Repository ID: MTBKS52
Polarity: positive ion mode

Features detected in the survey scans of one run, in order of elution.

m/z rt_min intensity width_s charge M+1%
448.224 14.45 8.0e1 4 - -
367.174 14.48 4.8e1 4 - -
290.598 14.48 3.2e1 5 - -
110.023 14.48 1.6e1 13 - -
141.984 14.49 4.1e1 3 - -
243.875 14.49 4.1e1 7 - -
115.969 14.49 2.5e1 16 - -
165.989 14.49 2.1e1 4 - -
145.956 14.50 2.8e1 18 - -
494.428 14.50 1.7e1 3 - -
143.962 14.51 5.6e1 10 - -
271.087 14.51 5.1e1 8 - -
987.433 14.51 3.1e1 3 - -
685.072 14.51 2.1e1 4 - -
290.594 14.52 3.4e1 5 - -
552.512 14.52 1.8e1 5 - -
640.099 14.52 1.6e1 5 - -
536.477 14.52 1.6e1 8 - -
137.970 14.52 1.5e1 8 - -
540.152 14.53 5.3e1 6 - -
639.072 14.53 4.6e1 10 - -
763.389 14.53 2.6e1 6 - -
142.989 14.53 2.2e1 3 - -
681.426 14.54 1.8e1 3 - -
604.520 14.54 1.5e1 8 - -
271.585 14.54 1.9e1 3 - -
272.081 14.54 1.6e1 5 - -
312.250 14.55 4.7e1 4 - -
536.147 14.55 2.1e1 4 - -
685.087 14.55 1.9e1 5 - -
184.984 14.56 6.4e1 10 - -
809.291 14.56 1.5e1 6 - -
290.600 14.57 4.5e1 5 - -
291.600 14.57 2.5e1 6 - -
100.015 14.57 2.2e1 21 - -
687.074 14.57 2.2e1 5 - -
145.953 14.57 2.1e1 6 - -
578.521 14.57 2.0e1 11 - -
165.984 14.57 1.6e1 4 - -
987.418 14.58 4.8e1 6 1 38
223.980 14.58 2.3e1 9 - -
607.127 14.58 1.9e1 10 - -
634.562 14.58 1.5e1 5 - -
571.437 14.58 1.4e1 4 - -
1023.359 14.59 2.8e1 11 - -
967.462 14.59 2.8e1 4 - -
512.190 14.59 2.2e1 6 - -
511.687 14.59 1.6e1 6 - -
483.241 14.60 6.5e1 12 - -
271.086 14.60 5.8e1 7 - -
270.590 14.60 4.1e1 7 - -
537.149 14.60 2.9e1 5 - -
592.540 14.60 1.4e1 4 - -
467.238 14.60 4.9e1 13 - -
101.073 14.60 2.5e1 12 - -
527.202 14.60 2.2e1 8 - -
538.154 14.60 1.8e1 7 - -
966.453 14.61 3.9e1 7 - -
618.551 14.61 2.1e1 6 - -
494.438 14.61 2.0e1 3 - -
608.571 14.62 1.7e1 4 - -
646.572 14.62 1.4e1 6 - -
449.233 14.63 5.2e1 9 - -
352.299 14.63 4.4e1 4 - -
243.880 14.63 4.1e1 4 - -
1021.365 14.63 2.9e1 5 - -
620.560 14.63 2.1e1 2 - -
552.517 14.63 1.7e1 2 - -
391.205 14.63 1.3e1 5 - -
433.204 14.64 2.4e1 8 - -
967.455 14.64 2.3e1 10 - -
536.162 14.64 1.8e1 5 - -
580.536 14.64 1.4e1 10 - -
965.439 14.65 5.7e1 6 - -
290.594 14.65 3.7e1 5 - -
590.522 14.65 1.7e1 10 - -
143.960 14.65 5.0e1 7 - -
543.157 14.65 3.1e1 4 - -
588.198 14.65 2.7e1 4 2 76
523.469 14.65 1.4e1 5 - -
367.609 14.66 4.4e1 4 - -
531.358 14.66 4.2e1 3 - -
182.963 14.66 3.8e1 9 - -
705.327 14.66 3.3e1 5 - -
739.319 14.66 2.2e1 5 - -
566.519 14.66 1.7e1 6 - -
989.444 14.66 1.6e1 4 - -
604.537 14.66 1.4e1 8 - -
738.327 14.67 6.4e1 3 - -
668.300 14.67 3.6e1 3 - -
388.114 14.67 3.4e1 3 - -
360.092 14.67 2.5e1 2 - -
770.414 14.67 1.8e1 8 - -
468.240 14.67 1.7e1 4 - -
625.270 14.68 3.8e1 5 - -
618.371 14.68 2.9e1 4 - -
812.321 14.68 2.2e1 4 - -
747.346 14.68 1.7e1 5 - -
464.390 14.68 1.5e1 4 - -
383.162 14.69 6.2e1 6 2 54
271.078 14.69 4.3e1 4 - -
600.374 14.69 4.0e1 5 - -
186.976 14.69 3.2e1 11 - -
633.376 14.69 3.0e1 6 - -
537.159 14.69 2.2e1 5 - -
547.365 14.70 5.8e1 6 - -
384.162 14.70 3.7e1 11 - -
354.317 14.70 3.1e1 4 - -
665.297 14.70 2.7e1 4 - -
594.551 14.70 2.3e1 5 - -
496.449 14.70 2.1e1 5 - -
291.600 14.70 2.1e1 3 - -
532.453 14.70 1.9e1 2 - -
754.467 14.70 1.8e1 6 - -
431.196 14.71 3.0e1 4 - -
624.777 14.71 2.3e1 5 - -
578.152 14.71 2.2e1 3 - -
467.247 14.71 5.2e1 6 - -
290.599 14.71 2.2e1 5 - -
484.457 14.71 1.4e1 5 - -
564.509 14.72 2.7e1 8 - -
687.098 14.72 1.9e1 6 - -
110.025 14.72 1.3e1 5 - -
522.460 14.73 2.4e1 6 - -
450.252 14.73 1.6e1 4 - -
640.070 14.73 1.3e1 4 - -
768.395 14.74 1.8e1 5 - -
243.876 14.75 5.0e1 7 - -
302.962 14.75 5.0e1 4 - -
643.084 14.75 1.4e1 3 - -
674.384 14.76 3.9e1 5 - -
639.088 14.76 2.5e1 4 - -
927.184 14.76 1.5e1 4 - -
743.375 14.76 6.4e1 4 1 60
691.382 14.76 5.0e1 5 - -
648.584 14.76 1.9e1 4 - -
138.980 14.76 1.3e1 4 - -
550.487 14.77 2.3e1 5 - -
813.304 14.77 1.7e1 5 - -
165.985 14.77 1.5e1 5 - -
466.230 14.78 4.6e1 3 - -
508.453 14.78 2.8e1 6 - -
524.475 14.78 2.3e1 6 - -
599.368 14.78 2.2e1 3 - -
546.465 14.78 2.0e1 7 - -
337.251 14.78 1.9e1 6 - -
144.985 14.78 1.8e1 10 - -
673.377 14.79 7.4e1 8 - -
608.566 14.79 2.2e1 6 - -
492.412 14.79 2.1e1 8 - -
692.369 14.79 2.0e1 4 - -
615.345 14.79 1.7e1 4 - -
691.392 14.80 4.2e1 5 1 54
622.577 14.80 2.1e1 5 - -
580.168 14.80 1.9e1 6 - -
538.492 14.80 1.9e1 6 - -
579.499 14.80 1.6e1 2 - -
243.879 14.81 7.0e1 3 - -
145.956 14.81 3.5e1 18 - -
245.870 14.81 2.9e1 12 - -
606.547 14.81 2.7e1 5 - -
873.410 14.81 2.7e1 4 - -
633.565 14.81 1.4e1 5 - -
314.264 14.82 7.1e1 7 - -
496.455 14.82 2.5e1 3 - -
604.540 14.82 2.3e1 4 - -
468.428 14.82 1.9e1 12 - -
620.564 14.82 2.8e1 3 - -
478.409 14.82 1.7e1 9 - -
449.235 14.84 5.6e1 8 - -
510.461 14.84 2.6e1 10 - -
580.536 14.84 2.6e1 4 - -
304.961 14.84 2.6e1 3 - -
622.564 14.84 2.2e1 6 - -
466.403 14.84 2.0e1 4 - -
286.897 14.84 1.7e1 7 - -
284.901 14.85 3.5e1 10 - -
223.989 14.85 2.9e1 8 - -
529.208 14.85 2.0e1 5 - -
186.980 14.86 4.3e1 12 - -
548.473 14.86 2.6e1 5 - -
534.466 14.87 2.8e1 5 - -
546.457 14.87 2.0e1 4 - -
540.160 14.87 1.9e1 5 - -
582.557 14.87 1.7e1 4 - -
283.274 14.87 7.6e1 5 - -
284.892 14.87 3.1e1 4 - -
616.372 14.87 2.3e1 3 - -
512.487 14.87 2.1e1 8 - -
652.594 14.87 1.9e1 4 - -
646.576 14.87 1.8e1 4 - -
927.164 14.87 1.4e1 4 - -
102.132 14.87 1.4e1 7 - -
687.087 14.88 2.3e1 13 - -
117.966 14.88 1.9e1 8 - -
658.573 14.89 1.6e1 4 - -
182.962 14.90 4.1e1 10 - -
600.378 14.90 3.1e1 6 - -
568.543 14.90 3.0e1 7 - -
239.231 14.90 1.8e1 4 - -
302.960 14.91 7.6e1 5 - -
539.164 14.91 3.9e1 15 - -
536.479 14.91 3.4e1 5 - -
606.554 14.91 2.5e1 4 - -
140.998 14.92 6.3e1 4 - -
496.448 14.92 3.7e1 4 - -
245.875 14.92 3.3e1 4 - -
535.469 14.92 1.9e1 5 - -
532.443 14.92 1.9e1 6 - -
540.504 14.93 2.4e1 3 - -
624.568 14.93 2.2e1 6 - -
618.540 14.93 2.2e1 5 - -
970.490 14.93 2.0e1 4 - -
591.517 14.93 1.6e1 5 - -
300.961 14.93 1.5e1 6 - -
506.215 14.93 1.3e1 5 - -
508.443 14.94 3.5e1 4 - -
634.574 14.94 2.6e1 7 - -
638.603 14.94 2.3e1 4 - -
101.017 14.94 1.9e1 7 - -
992.460 14.94 1.8e1 5 - -
449.241 14.95 6.2e1 9 - -
142.992 14.95 2.5e1 18 - -
682.094 14.95 2.5e1 10 - -
715.131 14.95 1.8e1 5 - -
538.166 14.96 1.5e1 4 - -
542.172 14.97 5.1e1 17 - -
594.556 14.97 3.4e1 7 1 42
522.465 14.97 3.1e1 10 - -
544.160 14.97 2.5e1 4 - -
579.526 14.97 1.8e1 6 - -
468.430 14.97 1.6e1 3 - -
562.495 14.98 3.5e1 10 - -
447.229 14.98 2.7e1 4 - -
620.564 14.98 2.2e1 7 - -
830.438 14.98 4.3e1 7 - -
650.589 14.98 2.8e1 4 - -
496.447 14.98 2.3e1 5 - -
843.363 14.98 2.0e1 3 - -
607.544 14.98 1.9e1 7 - -
825.470 14.98 1.5e1 3 - -
146.982 14.98 1.5e1 2 - -
319.285 14.98 1.4e1 7 - -
243.878 14.99 7.6e1 10 - -
302.965 14.99 7.0e1 16 - -
534.458 14.99 3.7e1 7 - -
304.962 14.99 3.4e1 6 - -
641.091 14.99 2.7e1 7 - -
600.516 14.99 1.5e1 4 - -
688.609 14.99 1.3e1 5 - -
467.251 15.00 8.2e1 6 - -
529.209 15.00 4.7e1 7 - -
510.466 15.00 4.4e1 7 - -
508.457 15.00 3.9e1 7 - -
616.362 15.00 3.6e1 5 - -
281.239 15.00 3.5e1 3 - -
538.493 15.00 3.1e1 4 1 49
969.468 15.00 2.7e1 6 - -
537.485 15.00 2.3e1 7 - -
573.447 15.00 1.8e1 7 - -
527.503 15.00 1.5e1 6 - -
505.218 15.01 3.7e1 4 - -
506.442 15.01 2.5e1 8 - -
690.641 15.01 1.7e1 5 - -
547.465 15.01 1.4e1 6 - -
336.311 15.02 7.9e1 4 - -
604.533 15.02 3.9e1 13 - -
245.872 15.02 3.6e1 7 - -
608.557 15.02 3.3e1 13 - -
646.575 15.02 2.5e1 8 - -
825.500 15.02 1.9e1 3 - -
991.465 15.03 3.6e1 9 - -
142.987 15.03 2.8e1 2 - -
596.568 15.03 2.7e1 3 - -
286.900 15.03 1.9e1 11 - -
183.958 15.03 1.3e1 4 - -
554.519 15.03 3.1e1 4 - -
110.022 15.03 2.7e1 7 - -
559.342 15.03 2.4e1 3 - -
610.573 15.03 2.4e1 4 - -
603.362 15.03 2.3e1 4 - -
468.420 15.03 2.1e1 4 - -
555.384 15.03 1.6e1 3 - -
507.448 15.03 1.5e1 6 - -
144.984 15.04 4.3e1 10 - -
604.545 15.04 2.8e1 4 - -
554.379 15.04 2.1e1 4 - -
100.963 15.04 2.1e1 9 - -
684.087 15.04 1.7e1 4 - -
314.264 15.05 7.9e1 12 - -
467.247 15.05 7.5e1 8 - -
449.235 15.05 4.8e1 5 - -
284.901 15.05 3.9e1 11 - -
620.556 15.05 3.3e1 7 - -
540.506 15.05 3.0e1 3 - -
498.464 15.05 2.7e1 8 - -
568.524 15.05 2.5e1 4 - -
621.216 15.06 7.0e1 5 - -
529.219 15.06 3.9e1 3 - -
524.479 15.06 3.4e1 12 - -
512.473 15.06 2.9e1 10 - -
114.021 15.06 2.4e1 4 - -
633.552 15.06 1.7e1 6 - -
543.163 15.07 6.9e1 5 - -
302.961 15.07 6.0e1 6 - -
182.963 15.07 5.8e1 14 - -
542.161 15.07 4.1e1 12 - -
548.480 15.07 3.7e1 11 - -
546.451 15.07 2.7e1 6 - -
117.966 15.07 2.6e1 19 - -
660.594 15.07 2.5e1 6 - -
554.529 15.07 2.3e1 3 - -
730.442 15.07 2.3e1 5 - -
256.909 15.07 2.3e1 4 - -
582.196 15.07 2.1e1 9 - -
241.882 15.07 1.7e1 4 - -
619.554 15.07 1.4e1 4 - -
485.250 15.08 5.3e1 3 - -
239.230 15.08 1.6e1 9 - -
510.468 15.09 4.6e1 6 - -
534.467 15.09 4.2e1 8 - -
265.242 15.09 4.0e1 3 - -
616.519 15.09 3.1e1 5 - -
518.439 15.09 2.7e1 6 - -
581.532 15.09 2.5e1 6 - -
970.511 15.09 2.3e1 5 - -
495.439 15.09 1.6e1 8 - -
577.488 15.09 1.6e1 5 - -
683.112 15.09 1.6e1 6 - -
575.485 15.09 1.5e1 3 - -
522.472 15.09 4.5e1 9 - -
646.567 15.09 2.9e1 4 - -
767.398 15.09 2.2e1 4 - -
142.990 15.10 4.4e1 23 - -
550.492 15.10 4.2e1 9 - -
562.486 15.10 3.8e1 8 - -
636.583 15.10 3.7e1 4 - -
544.170 15.10 2.2e1 9 - -
649.585 15.10 1.5e1 4 - -
733.379 15.11 3.6e1 4 - -
505.208 15.11 2.9e1 5 - -
304.962 15.11 2.3e1 6 - -
593.534 15.11 1.9e1 3 - -
291.604 15.11 1.7e1 2 - -
500.487 15.11 1.7e1 8 - -
145.954 15.12 5.1e1 5 - -
975.482 15.12 5.1e1 9 1 64
660.578 15.12 3.4e1 3 - -
482.442 15.12 2.5e1 4 - -
241.878 15.12 2.3e1 7 - -
508.452 15.13 5.1e1 18 - -
534.457 15.13 3.8e1 4 - -
568.539 15.13 3.7e1 3 - -
101.512 15.13 3.7e1 32 - -
559.349 15.13 3.7e1 4 - -
535.472 15.13 2.5e1 3 - -
765.411 15.13 2.4e1 3 - -
189.999 15.13 2.2e1 5 - -
617.538 15.13 1.7e1 7 - -
1025.403 15.13 1.3e1 5 - -
147.948 15.13 1.3e1 4 - -
449.242 15.14 3.5e1 7 - -
353.247 15.14 2.9e1 4 - -
644.556 15.14 2.0e1 4 - -
454.396 15.14 1.4e1 6 - -
698.609 15.14 1.4e1 5 - -
284.898 15.14 3.3e1 5 - -
586.486 15.14 2.5e1 10 - -
484.457 15.14 2.2e1 9 - -
521.451 15.14 2.0e1 5 - -
456.423 15.14 1.8e1 14 - -
186.976 15.15 5.7e1 9 - -
538.496 15.15 5.1e1 3 - -
496.451 15.15 4.2e1 4 - -
620.564 15.15 3.7e1 9 - -
648.595 15.15 3.3e1 9 - -
110.022 15.15 3.0e1 27 - -
623.579 15.15 2.5e1 3 - -
694.652 15.15 1.9e1 4 - -
715.130 15.15 1.9e1 6 - -
144.985 15.16 4.8e1 3 - -
634.577 15.16 4.2e1 7 - -
539.162 15.16 2.6e1 6 - -
468.426 15.16 2.3e1 9 - -
510.461 15.17 5.7e1 6 - -
534.466 15.17 4.9e1 6 - -
537.484 15.17 2.9e1 10 - -
600.380 15.17 2.8e1 5 - -
528.504 15.17 2.5e1 4 - -
584.518 15.17 1.8e1 3 - -
478.407 15.17 1.5e1 5 - -
577.514 15.18 2.6e1 5 - -
656.552 15.18 2.1e1 4 - -
182.960 15.19 6.7e1 5 - -
115.969 15.19 6.4e1 31 - -
510.359 15.19 2.8e1 5 - -
660.596 15.19 2.4e1 5 - -
630.535 15.19 2.4e1 3 - -
676.617 15.19 2.1e1 4 - -
927.163 15.19 2.1e1 10 - -
